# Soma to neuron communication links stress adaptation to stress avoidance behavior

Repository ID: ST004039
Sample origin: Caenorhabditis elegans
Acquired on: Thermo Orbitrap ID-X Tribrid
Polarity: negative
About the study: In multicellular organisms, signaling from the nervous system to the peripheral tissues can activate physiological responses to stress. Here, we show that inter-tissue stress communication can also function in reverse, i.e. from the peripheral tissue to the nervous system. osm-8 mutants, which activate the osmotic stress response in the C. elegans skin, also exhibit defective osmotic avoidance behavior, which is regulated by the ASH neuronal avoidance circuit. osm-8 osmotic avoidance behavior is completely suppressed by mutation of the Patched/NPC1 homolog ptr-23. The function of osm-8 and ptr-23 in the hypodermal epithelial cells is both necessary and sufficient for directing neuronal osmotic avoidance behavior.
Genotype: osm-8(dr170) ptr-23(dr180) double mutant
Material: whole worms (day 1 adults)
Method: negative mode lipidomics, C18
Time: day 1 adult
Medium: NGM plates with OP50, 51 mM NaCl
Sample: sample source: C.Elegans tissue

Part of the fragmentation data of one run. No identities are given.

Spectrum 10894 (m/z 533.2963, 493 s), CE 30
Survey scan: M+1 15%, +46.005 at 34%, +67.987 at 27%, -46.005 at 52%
m/z,RA
59.0141,83.84
88.0290,77.05
97.0661,100.00
356.8823,80.47
524.6611,80.18

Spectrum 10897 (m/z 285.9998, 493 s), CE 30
m/z,RA
59.0139,100.00
267.1998,27.98

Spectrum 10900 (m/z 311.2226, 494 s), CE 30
m/z,RA
223.2065,40.85
311.2209,100.00

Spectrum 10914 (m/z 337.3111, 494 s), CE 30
m/z,RA
59.0140,23.72
70.0978,16.27
89.9958,13.77
90.0525,18.03
194.1080,14.25
216.1454,14.88
255.2320,35.74
337.3145,100.00

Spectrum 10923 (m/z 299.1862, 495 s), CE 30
m/z,RA
50.8970,30.27
57.0342,26.68
59.0139,92.04
79.9946,26.42
113.0610,29.25
217.0030,37.79
299.1891,100.00

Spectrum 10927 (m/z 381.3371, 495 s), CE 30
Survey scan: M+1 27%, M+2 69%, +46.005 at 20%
m/z,RA
59.0139,17.37
157.9146,14.89
285.8251,15.31
297.0137,16.19
302.3452,16.72
348.0943,15.72
381.3401,100.00

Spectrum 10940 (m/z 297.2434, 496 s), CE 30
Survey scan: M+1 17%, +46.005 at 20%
m/z,RA
59.0139,4.40
297.2433,100.00

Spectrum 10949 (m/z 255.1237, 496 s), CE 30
m/z,RA
173.0448,93.25
255.1233,100.00

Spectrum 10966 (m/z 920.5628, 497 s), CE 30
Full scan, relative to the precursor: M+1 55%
m/z,RA
141.0168,100.00
277.2177,4.74
306.6797,4.54
417.0303,4.21

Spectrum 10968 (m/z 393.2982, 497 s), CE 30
m/z,RA
59.0139,100.00
63.7331,80.42
101.4210,72.61
149.3974,96.39
311.2986,85.60

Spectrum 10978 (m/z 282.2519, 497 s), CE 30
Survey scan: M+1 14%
m/z,RA
70.9567,6.63
75.0090,7.68
83.0504,11.67
87.9420,6.43
104.0521,7.77
201.0266,6.73
282.2517,100.00

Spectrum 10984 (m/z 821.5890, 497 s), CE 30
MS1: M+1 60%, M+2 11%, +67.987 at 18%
m/z,RA
99.0086,100.00

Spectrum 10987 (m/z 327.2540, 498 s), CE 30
m/z,RA
59.0138,46.51
86.8970,17.92
87.0077,19.41
150.9378,22.28
168.1705,18.02
327.2570,100.00

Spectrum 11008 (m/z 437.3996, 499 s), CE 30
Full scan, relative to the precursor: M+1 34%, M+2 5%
m/z,RA
142.9352,1.19
377.2136,1.51
437.4007,100.00

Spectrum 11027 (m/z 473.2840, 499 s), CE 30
m/z,RA
59.0137,33.62
87.0089,7.80
171.0674,7.90
423.3268,7.82
473.2818,100.00

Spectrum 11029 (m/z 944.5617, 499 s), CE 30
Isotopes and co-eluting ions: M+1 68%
m/z,RA
101.8466,13.94
141.0172,100.00
406.3028,13.95
524.2571,14.58

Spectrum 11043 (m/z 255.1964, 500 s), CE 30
m/z,RA
139.9918,6.16
255.1972,100.00

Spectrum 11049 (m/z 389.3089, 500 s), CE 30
m/z,RA
59.0138,100.00
67.1385,5.65
77.2924,4.90
87.0090,8.98
87.6123,5.62
99.0454,7.05
111.6354,5.91
126.2803,7.18
149.5157,5.39
169.4048,5.17

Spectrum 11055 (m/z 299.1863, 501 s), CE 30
m/z,RA
59.0138,81.79
87.0085,32.28
182.0846,21.64
217.0054,41.14
299.1887,100.00

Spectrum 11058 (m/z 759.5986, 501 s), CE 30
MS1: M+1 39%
m/z,RA
277.2183,45.73
279.2352,23.23
303.2321,100.00
305.2491,63.28
685.5278,18.23

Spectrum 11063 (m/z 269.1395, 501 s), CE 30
m/z,RA
59.9341,100.00

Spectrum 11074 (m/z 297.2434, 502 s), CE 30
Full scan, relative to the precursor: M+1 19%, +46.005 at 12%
m/z,RA
134.0068,3.43
297.2444,100.00

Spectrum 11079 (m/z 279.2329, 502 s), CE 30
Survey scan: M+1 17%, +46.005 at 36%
m/z,RA
52.9360,6.54
59.0141,8.26
92.9292,7.02
181.1559,6.77
279.2325,100.00

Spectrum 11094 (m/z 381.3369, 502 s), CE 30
m/z,RA
109.9448,11.29
120.8701,11.95
194.8505,11.35
208.0239,12.18
251.1708,14.66
381.3414,100.00

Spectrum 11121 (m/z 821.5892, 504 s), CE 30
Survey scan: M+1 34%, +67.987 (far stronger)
m/z,RA
99.0087,100.00
117.7376,12.44
126.0197,13.05
136.3986,14.97

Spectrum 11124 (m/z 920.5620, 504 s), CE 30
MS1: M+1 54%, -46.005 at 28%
m/z,RA
141.0167,100.00
188.4681,10.88
293.6919,13.40
301.6903,10.49

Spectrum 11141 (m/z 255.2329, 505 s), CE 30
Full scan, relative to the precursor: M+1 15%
m/z,RA
87.0086,0.82
173.0455,0.55
211.1340,0.51
255.2325,100.00

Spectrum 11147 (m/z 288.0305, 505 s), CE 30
m/z,RA
59.0138,100.00
185.9626,2.86
203.9727,11.96
227.9725,11.88
228.9812,6.75

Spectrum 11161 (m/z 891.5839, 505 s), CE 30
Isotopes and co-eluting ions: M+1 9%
m/z,RA
148.9503,6.37
157.8142,6.14
168.0443,7.31
301.2172,19.58
302.2210,35.06
303.2284,41.53
304.2349,33.57
305.2470,88.04
306.2518,100.00
307.2551,49.17
308.2588,11.11
817.5513,28.52

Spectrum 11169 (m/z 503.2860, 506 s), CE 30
m/z,RA
59.0139,100.00
87.0091,47.58
113.0608,36.04
176.9900,28.22
193.8845,34.94
280.1854,30.54
280.8050,32.57
358.3110,31.54

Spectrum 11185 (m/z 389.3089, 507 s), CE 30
m/z,RA
57.0348,6.65
59.0138,100.00
79.3191,5.21
87.0093,12.34
89.6975,5.52

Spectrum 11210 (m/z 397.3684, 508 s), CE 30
m/z,RA
59.0139,11.74
69.9817,5.84
87.0087,6.53
318.1042,5.93
334.8267,6.20
351.3656,14.34
397.3724,100.00

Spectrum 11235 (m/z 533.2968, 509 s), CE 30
m/z,RA
59.0140,100.00
61.0606,60.25
216.8008,55.32
295.8143,52.59
395.2742,57.18

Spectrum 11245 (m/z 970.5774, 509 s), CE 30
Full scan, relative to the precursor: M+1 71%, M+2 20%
m/z,RA
141.0168,100.00
160.1771,2.67
305.2497,5.09
814.5205,3.09

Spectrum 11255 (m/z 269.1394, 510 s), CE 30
m/z,RA
269.1406,11.32
269.1754,20.20
269.2126,85.69
269.2492,100.00

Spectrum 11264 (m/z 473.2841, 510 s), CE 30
m/z,RA
59.0138,36.30
87.0080,6.88
207.8243,8.51
473.2820,100.00

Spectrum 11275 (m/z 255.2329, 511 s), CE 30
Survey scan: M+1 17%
m/z,RA
211.1329,0.62
255.2324,100.00

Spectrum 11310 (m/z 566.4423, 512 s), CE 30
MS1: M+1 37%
m/z,RA
99.0086,100.00

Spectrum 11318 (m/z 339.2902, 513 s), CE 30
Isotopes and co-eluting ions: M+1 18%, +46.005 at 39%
m/z,RA
195.9448,6.01
339.2917,100.00

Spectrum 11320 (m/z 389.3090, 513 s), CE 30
m/z,RA
59.0138,100.00
99.0454,5.92
209.1164,5.03

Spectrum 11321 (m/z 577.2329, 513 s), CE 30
m/z,RA
69.0300,39.62
87.0088,41.26
89.9716,38.72
134.8922,31.05
493.1335,43.46
561.2043,100.00

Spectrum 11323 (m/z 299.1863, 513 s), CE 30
m/z,RA
59.0140,76.03
61.9328,26.07
87.0090,87.79
130.8358,30.20
217.0025,40.19
224.8626,26.93
299.1889,100.00

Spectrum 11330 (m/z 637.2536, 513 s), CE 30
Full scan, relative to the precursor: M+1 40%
m/z,RA
68.9491,99.12
131.9601,89.01
151.1862,81.74
611.9811,100.00

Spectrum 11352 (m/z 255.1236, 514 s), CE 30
m/z,RA
87.0084,76.23
255.1238,100.00

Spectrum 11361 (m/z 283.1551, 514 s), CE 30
m/z,RA
83.0506,84.76
283.1568,100.00

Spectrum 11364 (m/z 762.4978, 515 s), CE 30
m/z,RA
140.0116,11.79
227.2028,31.69
239.2017,50.98
241.2174,76.42
253.2185,100.00
257.2300,9.14
258.2316,11.81
265.9336,8.93
279.2334,34.35
280.2353,44.82
281.2422,19.78
301.2180,47.39
302.2199,82.67
303.2255,34.59
477.2825,12.32
688.4979,51.66

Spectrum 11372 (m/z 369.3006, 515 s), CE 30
m/z,RA
59.0135,46.83
59.9667,39.16
301.3470,39.36
334.0863,46.07
369.3060,100.00

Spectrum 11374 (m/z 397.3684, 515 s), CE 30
m/z,RA
77.9291,95.16
87.0091,100.00
95.1326,70.54
100.8788,74.26
104.0688,79.84
124.8590,74.29
147.1604,82.51
161.2104,83.85
351.3633,88.54

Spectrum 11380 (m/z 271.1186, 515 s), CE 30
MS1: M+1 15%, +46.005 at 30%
m/z,RA
57.0348,19.21
59.0139,35.86
73.0298,23.94
87.0091,30.76
107.1028,18.05
183.1033,21.40
194.0535,19.68
209.1198,18.58
227.1293,21.22
271.1212,100.00

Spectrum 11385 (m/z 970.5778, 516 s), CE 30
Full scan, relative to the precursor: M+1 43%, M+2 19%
m/z,RA
141.0168,100.00
258.3283,5.21
492.1536,4.87
573.3583,4.96

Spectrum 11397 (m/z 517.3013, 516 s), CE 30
m/z,RA
57.0342,30.18
59.0140,100.00
68.0195,34.45
97.0662,30.10
177.2109,30.66
205.0069,36.08
231.7602,31.23
461.7958,30.30
